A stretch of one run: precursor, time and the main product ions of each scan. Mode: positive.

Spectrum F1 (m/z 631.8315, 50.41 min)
177.110; 43 / 221.198; 48 / 229.822; 45 / 251.855; 55 / 265.204; 30 / 273.886; 56 / 295.696; 28 / 327.895; 76 / 329.272; 47 / 349.999; 67 / 371.779; 59 / 393.785; 31 / 406.431; 64 / 524.930; 160 / 525.636; 146 / 578.993; 48 / 579.709; 36 / 600.931; 34 / 601.623; 40 / 614.634; 45 / 623.157; 999 / 624.236; 72

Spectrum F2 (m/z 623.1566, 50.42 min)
177.157; 180 / 221.281; 232 / 229.739; 247 / 251.799; 202 / 265.223; 179 / 273.801; 278 / 285.245; 206 / 295.853; 146 / 309.164; 126 / 326.320; 78 / 327.719; 374 / 328.747; 190 / 349.748; 432 / 353.405; 112 / 371.823; 162 / 516.370; 364 / 524.791; 999 / 525.566; 683 / 557.205; 123 / 579.095; 337 / 579.962; 91 / 601.174; 369

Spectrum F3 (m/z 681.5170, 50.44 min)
177.143; 94 / 221.197; 120 / 229.778; 100 / 251.780; 163 / 265.210; 63 / 273.859; 144 / 295.704; 79 / 309.277; 68 / 341.312; 69 / 355.942; 148 / 377.900; 137 / 385.269; 88 / 399.777; 93 / 547.124; 644 / 548.032; 96 / 628.981; 139 / 650.120; 81 / 651.229; 138 / 663.703; 159 / 664.489; 66 / 672.262; 999 / 673.187; 764

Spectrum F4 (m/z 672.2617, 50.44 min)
207.821; 91 / 221.249; 132 / 229.872; 97 / 273.765; 160 / 282.160; 119 / 309.142; 112 / 338.764; 82 / 341.313; 84 / 353.396; 104 / 376.760; 275 / 377.804; 128 / 383.404; 94 / 442.761; 79 / 538.173; 78 / 546.904; 999 / 547.668; 458 / 584.264; 121 / 627.660; 147 / 628.739; 93 / 647.285; 81 / 650.209; 170 / 651.051; 94

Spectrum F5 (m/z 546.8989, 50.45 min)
133.121; 95 / 174.972; 75 / 177.124; 235 / 207.916; 183 / 221.248; 426 / 229.791; 796 / 243.238; 289 / 252.315; 100 / 265.245; 168 / 283.321; 115 / 295.991; 263 / 317.743; 75 / 370.388; 170 / 406.204; 137 / 480.851; 88 / 493.519; 184 / 494.334; 67 / 502.871; 399 / 525.025; 915 / 530.689; 82 / 538.413; 999 / 539.241; 114

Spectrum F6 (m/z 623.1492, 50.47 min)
133.146; 83 / 177.176; 109 / 221.187; 176 / 229.803; 146 / 243.204; 53 / 265.201; 87 / 273.713; 131 / 285.259; 139 / 295.750; 108 / 305.856; 169 / 309.312; 61 / 327.822; 255 / 329.251; 123 / 339.681; 54 / 349.759; 216 / 353.286; 81 / 371.736; 133 / 394.007; 67 / 516.595; 88 / 525.101; 999 / 579.091; 160 / 600.931; 160

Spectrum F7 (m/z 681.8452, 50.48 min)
177.224; 72 / 221.173; 79 / 265.214; 56 / 273.794; 90 / 295.852; 72 / 309.262; 50 / 353.273; 51 / 355.800; 66 / 376.992; 53 / 377.993; 91 / 398.801; 56 / 538.121; 57 / 546.859; 268 / 547.585; 257 / 628.206; 46 / 629.224; 70 / 650.930; 87 / 651.829; 78 / 663.653; 107 / 664.674; 79 / 672.195; 999 / 673.232; 704

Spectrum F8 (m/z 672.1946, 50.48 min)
177.166; 269 / 199.053; 87 / 207.757; 113 / 223.285; 90 / 243.292; 314 / 251.738; 399 / 265.170; 218 / 273.830; 357 / 353.396; 80 / 354.770; 90 / 376.951; 183 / 398.920; 320 / 400.056; 92 / 420.688; 79 / 503.057; 91 / 538.238; 230 / 547.026; 999 / 563.164; 94 / 606.245; 113 / 628.032; 243 / 629.029; 153 / 650.391; 197

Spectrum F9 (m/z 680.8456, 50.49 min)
177.124; 213 / 221.192; 259 / 251.717; 256 / 273.810; 222 / 354.980; 157 / 355.966; 158 / 377.012; 138 / 377.960; 188 / 398.800; 145 / 420.973; 115 / 538.306; 119 / 546.855; 918 / 547.575; 608 / 628.297; 222 / 629.201; 149 / 650.048; 111 / 650.931; 165 / 651.579; 119 / 663.547; 382 / 671.959; 999 / 672.596; 451 / 673.286; 529

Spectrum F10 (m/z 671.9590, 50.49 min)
243.255; 91 / 251.931; 303 / 282.183; 100 / 327.279; 73 / 333.123; 79 / 355.290; 94 / 376.923; 221 / 377.926; 79 / 383.294; 74 / 398.817; 234 / 400.096; 116 / 420.950; 81 / 449.388; 91 / 525.538; 133 / 538.230; 166 / 539.066; 115 / 547.158; 999 / 577.411; 71 / 608.557; 69 / 628.202; 91 / 650.080; 407 / 652.459; 83

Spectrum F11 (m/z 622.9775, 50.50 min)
177.031; 204 / 221.231; 148 / 243.243; 118 / 251.739; 308 / 265.209; 138 / 273.831; 198 / 285.288; 141 / 295.780; 149 / 305.794; 145 / 309.357; 115 / 327.731; 303 / 329.379; 127 / 349.817; 203 / 371.764; 147 / 384.008; 51 / 397.325; 103 / 496.546; 58 / 516.428; 175 / 524.861; 999 / 525.538; 398 / 579.087; 294 / 601.091; 235

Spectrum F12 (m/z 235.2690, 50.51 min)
127.036; 23 / 199.067; 256 / 217.170; 999 / 218.209; 52

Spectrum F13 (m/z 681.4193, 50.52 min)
177.178; 72 / 221.203; 102 / 251.748; 117 / 265.157; 57 / 273.838; 105 / 309.320; 43 / 355.681; 59 / 377.090; 47 / 378.033; 54 / 383.356; 49 / 399.731; 54 / 546.897; 337 / 547.635; 246 / 628.197; 64 / 629.216; 59 / 650.213; 52 / 651.137; 73 / 652.330; 35 / 663.501; 161 / 664.550; 95 / 672.147; 999 / 673.223; 313

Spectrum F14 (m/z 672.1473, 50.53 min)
177.203; 383 / 207.788; 142 / 221.268; 477 / 238.162; 172 / 251.758; 360 / 273.919; 140 / 295.693; 227 / 309.384; 130 / 339.369; 216 / 376.906; 307 / 383.285; 133 / 399.080; 425 / 421.270; 122 / 503.030; 142 / 538.422; 209 / 546.813; 999 / 547.584; 806 / 594.678; 165 / 627.992; 499 / 628.737; 248 / 649.827; 167 / 651.733; 177

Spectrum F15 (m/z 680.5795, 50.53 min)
177.096; 109 / 221.244; 163 / 251.854; 183 / 265.177; 78 / 309.248; 80 / 354.857; 102 / 355.996; 109 / 377.073; 123 / 378.001; 81 / 383.145; 71 / 398.980; 109 / 420.685; 89 / 421.677; 95 / 547.107; 999 / 628.259; 188 / 629.199; 94 / 649.873; 87 / 650.868; 165 / 663.051; 85 / 663.687; 170 / 672.006; 728 / 672.802; 412

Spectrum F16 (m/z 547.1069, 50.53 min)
177.229; 629 / 199.226; 291 / 221.231; 381 / 229.740; 752 / 243.268; 321 / 265.201; 384 / 272.869; 150 / 273.843; 638 / 295.755; 184 / 353.281; 162 / 354.373; 191 / 398.049; 141 / 419.299; 143 / 494.241; 423 / 495.158; 165 / 502.929; 250 / 516.602; 353 / 525.337; 430 / 528.870; 130 / 538.333; 999 / 539.034; 664 / 539.634; 163

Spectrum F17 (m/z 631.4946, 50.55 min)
177.170; 44 / 221.161; 63 / 265.238; 61 / 285.327; 41 / 295.966; 56 / 305.898; 44 / 317.853; 44 / 327.708; 73 / 329.327; 56 / 349.905; 130 / 372.011; 103 / 393.978; 57 / 406.440; 37 / 415.963; 33 / 516.172; 40 / 525.095; 410 / 526.079; 78 / 579.222; 105 / 601.246; 116 / 614.201; 48 / 615.205; 40 / 623.198; 999

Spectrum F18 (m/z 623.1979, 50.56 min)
133.002; 60 / 177.040; 133 / 199.231; 79 / 207.788; 93 / 221.184; 245 / 265.286; 89 / 273.844; 120 / 295.855; 118 / 305.809; 140 / 309.246; 75 / 317.841; 62 / 327.751; 209 / 329.169; 119 / 349.738; 184 / 350.419; 60 / 441.299; 80 / 481.050; 77 / 516.204; 101 / 524.998; 999 / 557.017; 71 / 579.133; 243 / 601.007; 169

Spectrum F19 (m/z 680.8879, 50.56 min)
177.150; 148 / 221.261; 227 / 229.751; 148 / 265.213; 132 / 273.821; 227 / 295.942; 163 / 339.360; 140 / 354.748; 97 / 376.815; 99 / 377.684; 109 / 383.437; 115 / 398.959; 136 / 546.864; 686 / 547.567; 485 / 628.257; 180 / 629.321; 121 / 649.989; 152 / 650.949; 123 / 663.439; 291 / 664.322; 128 / 671.967; 999 / 672.756; 756

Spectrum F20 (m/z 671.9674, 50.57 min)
199.120; 72 / 207.862; 57 / 221.259; 303 / 229.738; 94 / 251.782; 261 / 273.747; 109 / 295.866; 60 / 297.299; 55 / 361.792; 74 / 376.778; 236 / 388.400; 73 / 399.040; 123 / 471.659; 81 / 524.917; 124 / 538.568; 128 / 546.859; 999 / 547.648; 170 / 603.049; 53 / 628.085; 178 / 640.931; 52 / 647.276; 93 / 649.944; 171

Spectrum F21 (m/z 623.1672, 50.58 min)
133.150; 111 / 177.152; 123 / 207.918; 135 / 221.193; 178 / 273.761; 202 / 282.256; 75 / 283.265; 57 / 309.238; 90 / 327.799; 555 / 328.653; 66 / 329.269; 185 / 349.888; 189 / 371.922; 233 / 393.802; 67 / 481.165; 96 / 516.461; 71 / 524.841; 999 / 525.519; 358 / 579.206; 371 / 591.679; 63 / 600.965; 247 / 601.725; 108

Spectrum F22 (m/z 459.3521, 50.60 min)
131.175; 51 / 133.144; 999 / 134.171; 59 / 175.188; 76 / 177.143; 807 / 221.220; 353 / 222.171; 34 / 223.157; 59 / 265.114; 326 / 267.321; 39 / 283.258; 97 / 309.357; 275 / 310.210; 37 / 327.268; 125 / 353.218; 280 / 354.237; 53 / 371.352; 467 / 397.292; 61 / 415.351; 471 / 416.384; 60 / 441.354; 206 / 442.408; 52

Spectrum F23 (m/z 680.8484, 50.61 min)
177.179; 99 / 221.082; 134 / 251.852; 169 / 265.279; 115 / 273.843; 167 / 295.715; 132 / 309.374; 96 / 317.688; 102 / 354.777; 78 / 376.804; 119 / 377.710; 83 / 398.904; 106 / 420.965; 107 / 538.274; 97 / 547.141; 887 / 548.300; 99 / 628.262; 221 / 650.220; 183 / 651.170; 98 / 663.497; 243 / 672.084; 999 / 672.815; 541

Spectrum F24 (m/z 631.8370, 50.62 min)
133.168; 54 / 177.168; 78 / 221.142; 60 / 265.274; 38 / 273.848; 111 / 295.840; 75 / 305.780; 43 / 327.735; 81 / 329.291; 60 / 349.937; 132 / 371.750; 73 / 372.442; 39 / 393.944; 93 / 406.339; 81 / 516.220; 42 / 525.128; 471 / 526.129; 79 / 579.227; 124 / 601.224; 92 / 614.321; 64 / 622.972; 999 / 623.607; 575

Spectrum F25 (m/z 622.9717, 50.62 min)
133.117; 128 / 177.148; 102 / 199.248; 112 / 221.217; 194 / 229.765; 261 / 243.187; 81 / 251.784; 271 / 265.298; 148 / 273.709; 133 / 282.303; 78 / 285.315; 154 / 295.733; 98 / 305.881; 215 / 327.677; 211 / 328.367; 115 / 329.334; 139 / 349.697; 330 / 371.761; 188 / 516.294; 222 / 525.005; 999 / 579.138; 241 / 601.199; 251

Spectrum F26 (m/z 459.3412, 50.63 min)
133.096; 999 / 134.175; 56 / 175.098; 85 / 177.125; 921 / 178.190; 67 / 221.167; 373 / 223.227; 49 / 239.215; 80 / 265.164; 351 / 267.314; 44 / 283.324; 112 / 309.214; 310 / 310.306; 44 / 327.225; 125 / 353.217; 329 / 354.331; 56 / 371.329; 597 / 372.388; 79 / 397.282; 77 / 415.322; 435 / 416.352; 68 / 441.342; 186

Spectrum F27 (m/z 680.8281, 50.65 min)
177.177; 108 / 207.769; 76 / 221.155; 143 / 251.758; 187 / 265.271; 81 / 273.737; 133 / 295.788; 141 / 309.198; 81 / 317.772; 62 / 354.760; 81 / 376.967; 117 / 383.437; 98 / 538.218; 91 / 546.926; 455 / 547.609; 399 / 628.241; 144 / 629.284; 69 / 650.221; 155 / 663.434; 179 / 664.372; 62 / 672.046; 999 / 672.771; 480

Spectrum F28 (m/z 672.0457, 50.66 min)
199.210; 59 / 207.773; 161 / 221.210; 161 / 251.771; 153 / 265.306; 71 / 273.900; 63 / 295.738; 95 / 309.201; 93 / 339.162; 100 / 354.746; 78 / 376.837; 135 / 383.225; 123 / 397.217; 88 / 421.099; 104 / 464.340; 76 / 471.827; 99 / 538.556; 143 / 547.078; 999 / 606.362; 85 / 628.185; 104 / 649.828; 89 / 650.707; 173

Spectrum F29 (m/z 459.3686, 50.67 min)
131.144; 43 / 133.127; 999 / 134.146; 40 / 175.216; 80 / 177.112; 713 / 178.176; 60 / 221.133; 375 / 223.203; 49 / 239.233; 55 / 265.169; 350 / 283.201; 108 / 309.217; 251 / 310.285; 47 / 327.379; 135 / 353.346; 250 / 371.231; 460 / 372.227; 91 / 397.304; 60 / 415.331; 395 / 416.345; 79 / 441.322; 195 / 442.403; 44

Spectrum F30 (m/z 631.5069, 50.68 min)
133.130; 38 / 221.109; 51 / 229.860; 69 / 251.782; 66 / 265.119; 48 / 285.278; 50 / 295.788; 78 / 305.911; 54 / 327.718; 69 / 329.329; 57 / 349.990; 130 / 371.781; 66 / 393.940; 66 / 525.139; 398 / 526.044; 85 / 579.219; 129 / 601.232; 99 / 602.167; 37 / 613.757; 43 / 615.229; 42 / 623.170; 999 / 624.063; 53

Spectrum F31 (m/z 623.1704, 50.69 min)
177.221; 104 / 229.787; 172 / 243.180; 110 / 265.109; 155 / 273.734; 212 / 295.714; 157 / 305.916; 138 / 309.240; 99 / 327.668; 317 / 329.279; 135 / 349.829; 320 / 353.305; 77 / 361.931; 58 / 394.064; 118 / 502.884; 81 / 516.254; 111 / 525.063; 999 / 570.344; 57 / 579.096; 217 / 591.727; 69 / 593.018; 53 / 600.975; 136

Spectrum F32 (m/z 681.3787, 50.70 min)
221.189; 72 / 229.843; 47 / 265.169; 39 / 309.286; 36 / 317.742; 34 / 354.946; 59 / 377.080; 64 / 383.385; 47 / 398.691; 38 / 421.012; 29 / 547.114; 355 / 548.097; 66 / 550.654; 25 / 618.890; 25 / 628.203; 61 / 629.061; 41 / 650.291; 70 / 651.158; 29 / 662.902; 26 / 663.603; 62 / 672.239; 999 / 673.270; 136

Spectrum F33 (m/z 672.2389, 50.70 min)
207.850; 125 / 221.151; 152 / 229.806; 113 / 239.213; 65 / 243.270; 170 / 251.716; 177 / 265.326; 78 / 273.886; 137 / 295.712; 192 / 309.358; 119 / 353.379; 58 / 354.819; 190 / 376.802; 186 / 398.795; 73 / 399.453; 58 / 524.939; 82 / 538.588; 105 / 547.153; 999 / 628.089; 99 / 649.970; 73 / 651.254; 51 / 652.678; 61

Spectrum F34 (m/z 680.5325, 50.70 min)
177.146; 90 / 221.165; 121 / 229.750; 128 / 265.149; 67 / 295.785; 133 / 317.790; 56 / 339.396; 125 / 353.218; 59 / 355.025; 96 / 377.045; 123 / 383.356; 81 / 398.912; 131 / 420.804; 58 / 538.222; 59 / 547.142; 749 / 606.162; 53 / 628.151; 152 / 629.105; 55 / 650.296; 174 / 663.390; 160 / 664.374; 55 / 672.286; 999

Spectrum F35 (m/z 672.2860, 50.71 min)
177.228; 90 / 207.769; 117 / 243.253; 65 / 251.753; 373 / 265.330; 107 / 273.920; 119 / 309.265; 100 / 332.934; 66 / 339.309; 115 / 340.010; 59 / 376.930; 173 / 383.255; 110 / 449.848; 67 / 463.050; 80 / 524.613; 97 / 530.812; 76 / 538.204; 130 / 546.991; 999 / 548.541; 63 / 628.091; 337 / 648.967; 58 / 650.146; 231

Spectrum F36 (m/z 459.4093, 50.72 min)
131.149; 43 / 133.109; 999 / 134.105; 63 / 175.170; 81 / 177.147; 822 / 221.195; 359 / 222.243; 40 / 239.270; 66 / 265.187; 357 / 266.336; 47 / 283.266; 84 / 309.203; 270 / 310.157; 57 / 327.314; 130 / 353.236; 277 / 354.360; 39 / 371.277; 539 / 372.376; 60 / 397.334; 59 / 415.291; 440 / 416.386; 79 / 441.236; 150

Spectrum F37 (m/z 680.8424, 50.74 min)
177.188; 63 / 229.804; 89 / 251.798; 90 / 265.234; 60 / 273.838; 83 / 309.249; 57 / 354.941; 72 / 376.880; 72 / 383.229; 64 / 398.776; 87 / 399.402; 45 / 420.785; 55 / 538.468; 54 / 547.089; 551 / 547.957; 82 / 628.242; 130 / 650.215; 133 / 651.228; 57 / 663.304; 99 / 664.340; 43 / 672.181; 999 / 673.315; 100

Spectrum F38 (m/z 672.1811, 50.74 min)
199.194; 128 / 221.012; 180 / 251.724; 218 / 265.321; 154 / 273.899; 273 / 339.298; 207 / 354.703; 145 / 376.923; 424 / 383.347; 112 / 399.061; 150 / 420.795; 104 / 493.891; 106 / 506.550; 110 / 507.874; 125 / 525.001; 115 / 538.417; 199 / 539.050; 145 / 546.859; 999 / 547.587; 333 / 628.334; 231 / 629.155; 109 / 650.126; 134

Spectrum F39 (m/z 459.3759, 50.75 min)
133.143; 999 / 134.175; 58 / 175.186; 84 / 177.088; 724 / 178.160; 55 / 221.142; 428 / 223.256; 54 / 239.255; 74 / 265.180; 355 / 266.262; 49 / 283.276; 117 / 309.193; 225 / 310.257; 39 / 327.265; 136 / 353.260; 289 / 354.409; 51 / 371.285; 551 / 372.300; 101 / 397.207; 77 / 415.406; 447 / 416.444; 84 / 441.293; 188

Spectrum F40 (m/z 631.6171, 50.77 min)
133.155; 36 / 177.066; 44 / 221.242; 46 / 229.805; 48 / 251.726; 49 / 273.819; 57 / 285.242; 52 / 305.986; 40 / 327.755; 67 / 329.182; 65 / 349.993; 94 / 371.997; 90 / 393.711; 44 / 406.491; 38 / 524.912; 219 / 525.685; 161 / 579.180; 84 / 601.265; 70 / 614.314; 50 / 615.254; 41 / 623.131; 999 / 624.077; 74

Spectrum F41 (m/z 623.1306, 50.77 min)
133.171; 106 / 221.172; 267 / 229.771; 363 / 265.316; 163 / 273.733; 233 / 285.351; 106 / 295.726; 184 / 306.025; 190 / 327.700; 366 / 349.886; 270 / 353.335; 89 / 371.677; 197 / 393.698; 195 / 405.220; 82 / 415.824; 106 / 480.931; 85 / 503.016; 85 / 516.622; 213 / 525.117; 999 / 526.040; 121 / 579.165; 219 / 601.244; 130

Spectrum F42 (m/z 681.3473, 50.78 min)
177.170; 50 / 221.134; 50 / 229.821; 46 / 265.212; 38 / 295.879; 46 / 309.345; 30 / 339.374; 52 / 354.752; 28 / 376.799; 42 / 383.455; 38 / 398.763; 36 / 420.855; 39 / 464.931; 28 / 506.530; 28 / 547.171; 324 / 548.073; 65 / 628.176; 80 / 629.130; 30 / 650.220; 79 / 663.732; 64 / 672.253; 999 / 673.101; 104

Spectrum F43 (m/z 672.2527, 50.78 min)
221.142; 96 / 229.884; 119 / 252.273; 55 / 273.737; 210 / 309.225; 83 / 353.362; 66 / 354.972; 171 / 376.703; 131 / 397.295; 52 / 398.689; 87 / 420.732; 46 / 443.160; 46 / 538.458; 141 / 547.138; 999 / 548.080; 54 / 550.724; 52 / 606.229; 50 / 619.193; 87 / 628.224; 299 / 647.372; 46 / 650.261; 199 / 652.516; 74

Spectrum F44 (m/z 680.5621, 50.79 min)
221.171; 117 / 229.836; 91 / 251.731; 109 / 265.112; 71 / 273.776; 150 / 309.195; 74 / 317.810; 75 / 354.951; 88 / 376.728; 100 / 383.298; 83 / 398.726; 101 / 420.856; 57 / 427.920; 53 / 538.534; 54 / 547.120; 638 / 548.078; 100 / 628.245; 179 / 629.100; 53 / 650.329; 160 / 663.500; 137 / 672.198; 999 / 673.237; 66

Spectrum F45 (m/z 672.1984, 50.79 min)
208.100; 77 / 221.220; 110 / 243.163; 74 / 251.786; 302 / 265.104; 141 / 273.734; 129 / 296.034; 71 / 326.302; 64 / 339.378; 105 / 354.708; 189 / 376.746; 82 / 398.958; 180 / 463.914; 81 / 480.886; 66 / 489.386; 80 / 506.421; 75 / 538.455; 81 / 547.094; 999 / 575.058; 94 / 628.971; 140 / 647.513; 98 / 650.118; 257

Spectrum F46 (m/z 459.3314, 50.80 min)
133.122; 999 / 134.072; 59 / 175.209; 77 / 177.136; 823 / 219.143; 51 / 221.232; 343 / 223.183; 46 / 239.174; 56 / 265.219; 369 / 266.192; 34 / 267.304; 42 / 283.208; 101 / 309.258; 286 / 327.309; 145 / 353.275; 263 / 371.279; 546 / 372.406; 94 / 397.247; 68 / 415.375; 447 / 416.406; 87 / 441.301; 176 / 442.421; 41

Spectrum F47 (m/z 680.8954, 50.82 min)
177.134; 77 / 229.914; 100 / 251.841; 90 / 265.297; 49 / 273.848; 88 / 295.860; 76 / 309.225; 50 / 354.773; 47 / 377.037; 99 / 383.247; 86 / 398.965; 115 / 547.091; 588 / 548.232; 103 / 619.308; 46 / 627.919; 72 / 628.729; 54 / 650.002; 72 / 650.803; 97 / 652.373; 44 / 663.825; 113 / 672.180; 999 / 673.177; 118

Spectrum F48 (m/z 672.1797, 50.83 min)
207.809; 82 / 230.276; 81 / 251.774; 179 / 265.166; 168 / 273.759; 305 / 295.726; 121 / 326.403; 68 / 339.386; 151 / 353.369; 115 / 354.701; 148 / 376.846; 344 / 383.259; 203 / 383.956; 101 / 462.252; 75 / 482.744; 75 / 502.570; 70 / 538.499; 221 / 547.072; 999 / 603.422; 78 / 650.637; 187 / 652.353; 88 / 663.770; 85

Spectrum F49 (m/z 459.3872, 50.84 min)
131.119; 41 / 133.088; 999 / 175.156; 75 / 177.193; 799 / 178.229; 62 / 219.177; 40 / 221.063; 310 / 222.135; 44 / 223.196; 44 / 239.200; 72 / 265.238; 348 / 283.244; 77 / 309.257; 242 / 327.355; 99 / 353.251; 298 / 371.364; 489 / 372.393; 68 / 397.344; 65 / 415.322; 476 / 416.377; 88 / 441.280; 176 / 442.314; 43

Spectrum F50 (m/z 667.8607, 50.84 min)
221.226; 134 / 251.865; 116 / 265.172; 75 / 295.854; 124 / 309.201; 79 / 313.343; 94 / 319.992; 65 / 341.797; 132 / 357.253; 93 / 363.783; 115 / 385.939; 106 / 407.903; 68 / 524.683; 63 / 547.144; 611 / 547.978; 68 / 615.247; 201 / 636.901; 95 / 637.640; 78 / 649.223; 90 / 650.195; 127 / 658.951; 999 / 659.714; 464

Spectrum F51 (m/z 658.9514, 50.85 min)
229.747; 91 / 243.144; 74 / 265.193; 84 / 273.694; 319 / 295.737; 116 / 313.286; 96 / 317.865; 62 / 319.936; 134 / 339.909; 75 / 341.854; 159 / 363.816; 303 / 385.734; 104 / 407.829; 85 / 427.750; 62 / 451.846; 74 / 494.009; 82 / 538.337; 81 / 538.963; 61 / 547.043; 999 / 605.766; 55 / 615.110; 257 / 636.966; 119

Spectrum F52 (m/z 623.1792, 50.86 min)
133.130; 81 / 177.216; 147 / 199.213; 66 / 229.779; 192 / 243.269; 114 / 251.922; 225 / 265.154; 68 / 273.742; 148 / 305.820; 159 / 309.349; 90 / 327.746; 307 / 329.395; 96 / 349.854; 164 / 353.230; 72 / 371.778; 230 / 393.843; 145 / 472.356; 64 / 525.058; 999 / 578.924; 170 / 579.738; 84 / 600.900; 105 / 601.622; 113

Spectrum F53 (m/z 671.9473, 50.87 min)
177.215; 115 / 221.251; 213 / 229.770; 97 / 265.228; 74 / 339.189; 70 / 354.949; 106 / 362.020; 74 / 376.766; 149 / 377.400; 127 / 397.050; 70 / 399.011; 80 / 421.065; 94 / 503.034; 107 / 529.262; 69 / 538.635; 70 / 547.049; 999 / 552.970; 69 / 575.033; 67 / 606.106; 67 / 618.990; 95 / 628.007; 99 / 650.770; 99

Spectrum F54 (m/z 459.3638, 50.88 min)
134.154; 73 / 175.107; 132 / 177.153; 999 / 219.263; 48 / 221.134; 464 / 223.243; 64 / 239.287; 92 / 265.225; 440 / 266.312; 59 / 283.168; 99 / 309.249; 338 / 310.151; 36 / 327.281; 156 / 353.251; 349 / 354.292; 37 / 371.344; 617 / 372.404; 132 / 397.321; 86 / 415.288; 592 / 416.392; 108 / 441.298; 230 / 442.434; 49

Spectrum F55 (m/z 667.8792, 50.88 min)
177.193; 70 / 221.152; 84 / 229.807; 52 / 251.830; 107 / 265.193; 51 / 273.859; 78 / 313.275; 61 / 317.659; 46 / 319.956; 51 / 342.005; 117 / 357.293; 79 / 364.007; 100 / 385.841; 64 / 407.818; 60 / 429.910; 46 / 547.090; 390 / 547.990; 50 / 615.206; 130 / 637.216; 109 / 649.223; 54 / 650.318; 58 / 659.224; 999

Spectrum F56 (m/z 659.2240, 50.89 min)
199.131; 149 / 221.173; 326 / 229.792; 333 / 265.304; 107 / 295.959; 95 / 300.232; 95 / 309.091; 140 / 313.371; 240 / 319.778; 234 / 341.791; 372 / 353.411; 103 / 357.321; 194 / 363.792; 407 / 386.002; 366 / 538.490; 96 / 546.873; 999 / 547.645; 213 / 593.600; 161 / 615.086; 399 / 617.526; 101 / 636.849; 222 / 637.902; 105

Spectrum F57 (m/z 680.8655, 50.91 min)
177.161; 73 / 221.253; 86 / 229.743; 83 / 251.813; 156 / 265.244; 63 / 273.862; 117 / 282.159; 50 / 317.666; 67 / 339.358; 86 / 354.687; 105 / 376.928; 114 / 383.427; 68 / 398.969; 116 / 420.850; 69 / 546.908; 422 / 547.678; 321 / 628.334; 121 / 649.984; 87 / 650.793; 65 / 663.391; 138 / 671.957; 999 / 672.693; 408

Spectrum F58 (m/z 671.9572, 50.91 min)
177.161; 171 / 221.102; 119 / 229.864; 167 / 265.136; 105 / 295.712; 179 / 339.008; 110 / 355.058; 170 / 376.793; 245 / 383.237; 82 / 398.740; 145 / 432.448; 58 / 442.851; 110 / 506.661; 84 / 538.512; 137 / 547.020; 999 / 548.054; 65 / 573.399; 74 / 619.741; 65 / 628.190; 215 / 647.603; 98 / 650.158; 147 / 652.586; 78

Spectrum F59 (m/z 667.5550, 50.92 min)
177.159; 146 / 221.197; 174 / 229.744; 143 / 251.929; 160 / 265.284; 88 / 295.678; 112 / 309.303; 88 / 313.326; 132 / 341.768; 191 / 357.350; 161 / 363.954; 243 / 386.095; 213 / 407.961; 126 / 538.250; 79 / 547.166; 736 / 548.007; 130 / 615.235; 279 / 637.298; 184 / 649.634; 126 / 650.672; 135 / 658.966; 999 / 659.718; 430

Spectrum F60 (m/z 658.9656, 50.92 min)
177.210; 108 / 207.922; 319 / 221.104; 363 / 224.811; 111 / 251.809; 122 / 265.278; 192 / 273.931; 211 / 283.259; 121 / 309.289; 233 / 341.849; 405 / 357.173; 227 / 363.848; 438 / 370.334; 170 / 385.929; 379 / 485.347; 107 / 524.636; 259 / 538.456; 242 / 539.643; 257 / 546.858; 999 / 547.601; 221 / 615.063; 310 / 637.005; 422

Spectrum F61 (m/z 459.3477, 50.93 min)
133.103; 999 / 134.080; 67 / 175.172; 76 / 177.154; 830 / 219.276; 43 / 221.205; 366 / 223.231; 57 / 239.164; 68 / 265.162; 382 / 283.288; 90 / 309.354; 289 / 327.357; 122 / 353.179; 278 / 354.251; 49 / 371.353; 534 / 372.337; 53 / 397.395; 94 / 415.397; 484 / 416.405; 101 / 423.303; 53 / 441.321; 212 / 442.335; 44

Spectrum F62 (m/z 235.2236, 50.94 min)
192.095; 33 / 199.102; 140 / 217.121; 999

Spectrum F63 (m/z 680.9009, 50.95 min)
177.218; 62 / 221.173; 96 / 251.822; 105 / 273.900; 106 / 295.702; 96 / 309.127; 55 / 317.824; 61 / 339.334; 90 / 354.746; 54 / 376.968; 105 / 383.323; 66 / 399.118; 85 / 421.062; 72 / 547.101; 548 / 548.097; 77 / 627.977; 82 / 628.713; 64 / 650.042; 84 / 650.806; 67 / 663.700; 98 / 672.207; 999 / 673.149; 105

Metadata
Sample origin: Natrarchaeobius haloalkaliphilus
Instrument: LTQ XL
Preparation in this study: Freeze-dried biomass extracted by modified Bligh-Dyer, redissolved in hexane:isopropanol:water, analysed by normal-phase HPLC-ion trap MS (LTQ XL).
Setting: hypersaline lake isolate
Material: archaeal biomass lipid extract
Study: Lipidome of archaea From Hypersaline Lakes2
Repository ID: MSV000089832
